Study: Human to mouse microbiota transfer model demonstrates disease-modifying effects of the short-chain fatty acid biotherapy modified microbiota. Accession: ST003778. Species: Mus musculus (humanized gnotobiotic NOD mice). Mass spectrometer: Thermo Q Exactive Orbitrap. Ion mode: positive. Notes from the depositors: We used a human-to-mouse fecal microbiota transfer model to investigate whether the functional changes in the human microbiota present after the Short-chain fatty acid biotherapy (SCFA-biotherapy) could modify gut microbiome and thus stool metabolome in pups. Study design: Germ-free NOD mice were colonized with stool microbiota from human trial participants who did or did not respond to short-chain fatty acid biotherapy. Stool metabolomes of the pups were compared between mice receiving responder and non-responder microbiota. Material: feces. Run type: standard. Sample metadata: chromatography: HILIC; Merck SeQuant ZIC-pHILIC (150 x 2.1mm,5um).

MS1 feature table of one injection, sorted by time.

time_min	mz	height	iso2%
13.97	129.957	1.6e5	-
13.97	387.274	1.4e5	-
13.97	92.043	1.2e5	-
13.99	480.821	1.7e5	-
13.99	362.242	1.4e5	-
13.99	219.048	1.3e5	-
14.01	212.068	1.8e5	-
14.01	608.795	1.4e5	-
14.02	179.107	1.6e5	-
14.02	151.097	1.6e5	-
14.02	340.192	1.3e5	-
14.02	211.181	1.1e5	-
14.02	379.239	9.9e4	-
14.04	340.217	3.7e5	-
14.04	129.066	2.3e5	-
14.04	207.160	2.0e5	-
14.04	392.288	1.1e5	-
14.05	679.452	1.5e5	-
14.05	242.223	1.3e5	-
14.05	182.024	1.0e5	-
14.07	144.062	5.7e5	-
14.07	212.074	3.6e5	-
14.07	486.866	2.3e5	-
14.07	142.117	1.5e5	-
14.07	100.039	1.5e5	-
14.07	262.145	1.2e5	-
14.07	238.144	1.2e5	-
14.09	100.112	2.1e5	-
14.09	161.130	2.1e5	-
14.09	212.057	2.0e5	-
14.09	144.038	2.0e5	-
14.09	340.316	1.9e5	-
14.09	342.266	1.8e5	-
14.09	345.078	1.7e5	-
14.09	106.086	1.1e5	-
14.09	161.161	1.1e5	-
14.10	258.111	4.7e5	-
14.10	183.087	2.9e5	-
14.10	278.212	2.1e5	-
14.10	132.965	1.1e5	-
14.10	118.050	1.1e5	-
14.12	165.076	1.2e5	-
14.12	143.154	1.2e5	-
14.12	208.939	1.1e5	-
14.13	174.161	5.1e5	-
14.13	212.117	3.8e5	-
14.13	462.350	1.7e5	-
14.13	129.139	1.3e5	-
14.13	197.101	1.2e5	-
14.13	235.118	9.6e4	-
14.15	308.886	5.2e5	-
14.15	203.956	3.3e5	-
14.15	221.042	2.4e5	-
14.15	145.097	2.2e5	-
14.15	648.816	1.8e5	-
14.15	129.102	1.7e5	-
14.15	274.936	1.2e5	-
14.15	180.103	1.1e5	-
14.16	418.848	2.0e5	-
14.16	144.107	1.5e5	-
14.16	249.158	1.1e5	-
14.16	228.902	1.1e5	-
14.16	212.176	1.1e5	-
14.18	136.076	2.3e5	-
14.18	816.782	1.0e5	-
14.20	148.040	1.2e5	-
14.20	285.743	1.1e5	-
14.20	158.082	1.0e5	-
14.21	352.876	2.3e5	-
14.21	396.868	1.4e5	-
14.21	277.731	1.2e5	-
14.21	452.357	1.1e5	-
14.21	244.191	1.1e5	-
14.21	312.883	1.0e5	-
14.23	212.112	2.7e5	-
14.23	608.796	1.3e5	-
14.23	89.038	9.1e4	-
14.24	358.880	9.4e4	-
14.24	102.034	8.9e4	-
14.26	552.812	1.2e5	-
14.28	440.830	3.1e5	-
14.28	546.795	2.2e5	-
14.28	144.125	1.4e5	-
14.28	480.852	1.2e5	-
14.28	732.797	1.2e5	-
14.28	111.044	1.1e5	-
14.28	212.013	1.0e5	-
14.29	334.865	3.1e5	-
14.29	302.566	1.4e5	-
14.29	86.060	1.2e5	-
14.29	360.181	1.1e5	-
14.31	697.541	2.2e5	-
14.31	474.806	1.6e5	-
14.31	679.452	1.1e5	-
14.31	149.118	1.1e5	-
14.31	214.033	9.3e4	-
14.32	103.956	1.8e5	-
14.32	316.189	1.4e5	-
14.32	286.860	1.2e5	-
14.32	213.124	1.1e5	-
14.32	130.065	9.5e4	-
14.32	114.055	9.2e4	-
14.34	542.855	1.1e5	-
14.36	626.833	1.3e5	-
14.36	156.139	1.1e5	-
14.36	219.048	1.0e5	-
14.36	524.813	9.9e4	-
14.37	161.097	2.8e5	-
14.37	100.112	2.0e5	-
14.37	211.181	1.1e5	-
14.37	173.081	1.1e5	-
14.37	240.132	1.1e5	-
14.37	127.087	1.0e5	-
14.39	340.227	2.2e5	-
14.39	564.833	1.5e5	-
14.39	111.056	1.2e5	-
14.39	472.378	1.2e5	-
14.39	145.986	1.1e5	-
14.39	238.144	1.1e5	-
14.39	105.074	1.1e5	-
14.39	454.847	1.0e5	-
14.40	89.071	4.7e5	-
14.40	144.059	4.2e5	-
14.40	570.848	1.4e5	-
14.40	196.082	1.3e5	-
14.40	646.743	1.3e5	-
14.40	132.066	1.2e5	-
14.40	235.118	1.1e5	-
14.40	104.107	9.0e4	-
14.42	169.048	1.5e5	-
14.42	198.186	1.2e5	-
14.42	130.134	1.1e5	-
14.42	317.173	1.0e5	-
14.42	118.050	9.7e4	-
14.42	145.065	8.9e4	-
14.43	179.007	1.6e5	-
14.43	374.881	1.0e5	-
14.43	256.060	9.9e4	-
14.45	392.288	1.4e5	-
14.45	158.097	1.1e5	-
14.45	215.176	9.9e4	-
14.45	97.995	9.0e4	-
14.47	355.223	1.9e5	-
14.47	486.867	1.2e5	-
14.47	383.101	1.1e5	-
14.47	630.773	9.6e4	-
14.50	226.905	2.2e5	-
14.50	300.706	1.6e5	-
14.50	307.213	1.0e5	-
14.50	250.189	9.8e4	-
14.51	234.186	1.3e5	-
14.51	302.565	1.2e5	-
14.51	212.135	1.2e5	-
14.51	113.071	9.7e4	-
14.53	292.877	2.3e5	-
14.53	379.239	1.2e5	-
14.53	193.096	8.9e4	-
14.55	482.821	9.3e4	-
14.56	144.062	3.9e5	-
14.56	212.062	2.3e5	-
14.56	340.191	2.0e5	-
14.56	286.860	1.5e5	-
14.56	227.199	1.4e5	-
14.56	161.084	1.2e5	-
14.56	454.382	1.1e5	-
14.56	679.452	1.0e5	-
14.56	542.853	9.7e4	-
14.56	679.572	9.3e4	-
14.56	143.082	9.0e4	-
14.58	217.130	2.3e5	-
14.58	186.913	1.5e5	-
14.58	472.378	1.4e5	-
14.58	580.769	1.2e5	-
14.58	312.883	9.2e4	-
14.59	144.037	1.3e5	-
14.61	212.057	2.1e5	-
14.61	145.986	1.1e5	-
14.63	244.202	3.7e5	-
14.63	220.888	1.2e5	-
14.63	208.939	1.0e5	-
14.63	240.109	1.0e5	-
14.63	180.940	9.3e4	-
14.63	360.181	9.2e4	-
14.63	242.914	9.0e4	-
14.64	132.077	2.9e5	-
14.64	326.853	1.1e5	-
14.64	101.984	9.9e4	-
14.64	159.113	9.7e4	-
14.64	123.045	9.1e4	-
14.66	340.294	1.8e5	-
14.66	453.410	1.5e5	-
14.67	144.103	1.7e5	-
14.67	122.547	1.2e5	-
14.67	390.831	9.9e4	-
14.69	359.235	1.3e5	-
14.69	174.113	1.0e5	-
14.69	168.067	9.3e4	-
14.70	102.034	1.1e5	-
14.70	610.866	1.0e5	-
14.72	401.248	9.4e4	-
